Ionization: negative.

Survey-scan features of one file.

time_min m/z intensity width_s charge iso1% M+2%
15.16 208.824 2.3e1 5 - - -
15.16 114.935 1.9e1 8 - - -
15.17 138.872 3.5e1 11 - - -
15.17 482.330 1.5e1 3 - - -
15.18 831.619 4.7e1 5 - - -
15.18 200.858 2.2e1 8 - - -
15.20 845.609 4.6e1 7 - - -
15.20 321.221 2.4e1 5 - - -
15.20 159.870 1.6e1 9 - - -
15.20 801.613 1.6e1 5 - - -
15.21 485.283 6.0e1 19 1 35 -
15.21 889.679 1.9e1 4 - - -
15.22 832.621 4.2e1 5 - - -
15.23 200.852 2.4e1 13 - - -
15.23 138.868 1.9e1 5 - - -
15.23 199.803 1.5e1 8 - - -
15.23 625.531 1.4e1 3 - - -
15.24 711.516 3.0e1 5 - - -
15.24 437.329 2.8e1 5 - - -
15.24 812.376 1.7e1 3 - - -
15.24 527.446 1.5e1 4 - - -
15.25 174.829 5.4e1 19 - - -
15.25 723.564 1.9e1 8 - - -
15.25 843.592 1.6e1 5 - - -
15.25 717.505 1.4e1 4 - - -
15.25 699.513 4.2e1 7 - - -
15.25 407.275 3.8e1 5 - - -
15.26 293.180 5.6e1 16 - - -
15.26 684.528 5.4e1 5 - - -
15.26 325.190 4.8e1 3 - - -
15.26 481.337 4.4e1 4 - - -
15.26 667.505 4.1e1 5 - - -
15.27 208.829 2.4e1 5 - - -
15.27 456.137 1.9e1 6 - - -
15.27 180.861 1.8e1 3 - - -
15.27 308.745 1.3e1 4 - - -
15.28 117.927 5.0e1 15 - - -
15.28 135.899 1.1e1 3 - - -
15.29 160.844 4.1e1 9 - - -
15.29 153.870 1.7e1 7 - - -
